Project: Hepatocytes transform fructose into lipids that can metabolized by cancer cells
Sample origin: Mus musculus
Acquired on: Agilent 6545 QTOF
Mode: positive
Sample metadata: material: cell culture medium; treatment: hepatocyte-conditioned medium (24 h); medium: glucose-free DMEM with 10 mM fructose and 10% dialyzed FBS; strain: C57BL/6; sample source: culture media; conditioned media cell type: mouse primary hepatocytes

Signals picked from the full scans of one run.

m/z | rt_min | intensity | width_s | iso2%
434.8 | 13.66 | 3.9e2 | 53 | -
751.6 | 13.68 | 3.1e2 | 4 | -
672.4 | 13.69 | 2.9e2 | 4 | -
708.6 | 13.70 | 3.9e2 | 17 | -
507.4 | 13.70 | 2.6e2 | 4 | -
352.9 | 13.72 | 3.6e2 | 17 | -
360.3 | 13.74 | 5.2e2 | 5 | -
672.4 | 13.77 | 2.5e2 | 3 | -
484.4 | 13.78 | 4.0e2 | 12 | -
236.9 | 13.81 | 3.7e2 | 21 | -
520.4 | 13.83 | 3.1e2 | 6 | -
849.5 | 13.86 | 2.3e2 | 5 | -
352.4 | 13.87 | 6.0e2 | 6 | -
836.8 | 13.88 | 2.6e2 | 6 | -
440.4 | 13.90 | 2.9e2 | 8 | -
700.4 | 13.91 | 2.7e2 | 3 | -
352.9 | 13.93 | 3.5e2 | 7 | -
936.6 | 13.97 | 3.3e2 | 8 | -
214.9 | 13.99 | 3.6e2 | 9 | -
484.4 | 14.01 | 4.5e2 | 22 | -
374.9 | 14.04 | 3.3e2 | 6 | -
434.8 | 14.05 | 3.1e2 | 2 | -
704.5 | 14.10 | 3.3e2 | 10 | -
366.4 | 14.11 | 4.5e2 | 5 | -
660.5 | 14.15 | 4.0e2 | 32 | -
842.6 | 14.18 | 4.7e2 | 5 | -
484.8 | 14.19 | 2.9e2 | 5 | -
704.5 | 14.21 | 3.2e2 | 3 | -
304.3 | 14.23 | 5.0e2 | 10 | -
892.5 | 14.26 | 3.9e2 | 44 | -
748.5 | 14.26 | 3.8e2 | 3 | -
412.4 | 14.26 | 5.1e2 | 4 | -
672.4 | 14.29 | 2.4e2 | 4 | -
936.6 | 14.31 | 3.3e2 | 5 | -
332.3 | 14.31 | 2.5e2 | 3 | -
716.4 | 14.35 | 5.3e2 | 80 | -
864.5 | 14.36 | 2.5e2 | 5 | -
704.5 | 14.37 | 3.0e2 | 7 | -
330.3 | 14.38 | 4.7e2 | 8 | -
434.8 | 14.38 | 3.2e2 | 12 | -
163.0 | 14.40 | 3.8e2 | 17 | -
304.3 | 14.40 | 3.4e2 | 5 | -
484.8 | 14.40 | 2.8e2 | 6 | -
236.9 | 14.42 | 4.2e2 | 9 | -
214.9 | 14.46 | 3.6e2 | 5 | -
936.6 | 14.48 | 4.1e2 | 6 | -
744.5 | 14.49 | 3.0e2 | 13 | -
484.4 | 14.51 | 4.0e2 | 46 | -
751.6 | 14.55 | 3.8e2 | 4 | -
434.8 | 14.56 | 2.5e2 | 4 | -
760.5 | 14.57 | 5.0e2 | 276 | -
892.5 | 14.57 | 4.1e2 | 107 | -
936.6 | 14.58 | 3.7e2 | 4 | -
748.5 | 14.60 | 2.2e2 | 4 | -
824.6 | 14.61 | 4.2e2 | 15 | -
332.3 | 14.65 | 6.5e2 | 15 | -
803.2 | 14.65 | 5.3e2 | 5 | -
778.2 | 14.65 | 3.9e2 | 4 | -
797.2 | 14.66 | 3.2e2 | 3 | -
805.2 | 14.67 | 3.3e2 | 4 | -
554.4 | 14.69 | 4.0e2 | 5 | -
704.5 | 14.70 | 2.9e2 | 14 | -
519.4 | 14.71 | 6.0e2 | 5 | -
620.5 | 14.71 | 3.5e2 | 4 | -
227.0 | 14.72 | 2.9e2 | 3 | -
606.5 | 14.74 | 5.4e2 | 6 | -
541.4 | 14.74 | 3.8e2 | 5 | -
682.8 | 14.74 | 3.1e2 | 8 | -
440.4 | 14.74 | 2.9e2 | 6 | -
634.5 | 14.75 | 2.6e2 | 4 | -
363.3 | 14.78 | 4.6e2 | 4 | -
378.3 | 14.80 | 4.2e2 | 6 | -
551.3 | 14.81 | 4.8e2 | 4 | -
727.7 | 14.82 | 4.6e2 | 5 | -
748.5 | 14.83 | 2.9e2 | 9 | -
616.8 | 14.84 | 4.2e2 | 22 | -
227.0 | 14.86 | 4.2e2 | 22 | -
780.6 | 14.90 | 5.7e2 | 19 | -
284.3 | 14.92 | 3.6e2 | 6 | -
456.8 | 14.92 | 3.0e2 | 5 | -
224.9 | 14.93 | 5.2e2 | 220 | -
594.8 | 14.94 | 4.4e2 | 8 | -
908.6 | 14.94 | 2.4e2 | 4 | -
163.0 | 14.94 | 3.6e2 | 8 | -
691.4 | 14.95 | 4.6e2 | 5 | -
675.4 | 14.97 | 3.5e2 | 5 | -
711.5 | 14.98 | 4.0e2 | 5 | -
754.6 | 14.98 | 3.7e2 | 3 | -
697.5 | 14.99 | 6.5e2 | 4 | -
716.4 | 14.99 | 4.0e2 | 40 | -
653.4 | 14.99 | 3.6e2 | 4 | -
304.3 | 15.00 | 5.9e2 | 10 | -
572.4 | 15.00 | 5.2e2 | 95 | -
236.9 | 15.00 | 3.9e2 | 14 | -
744.5 | 15.00 | 2.9e2 | 3 | -
704.5 | 15.01 | 3.7e2 | 24 | -
449.4 | 15.03 | 3.6e2 | 15 | -
284.3 | 15.09 | 3.7e2 | 13 | -
672.4 | 15.10 | 3.7e2 | 4 | -
286.9 | 15.11 | 5.8e2 | 216 | -
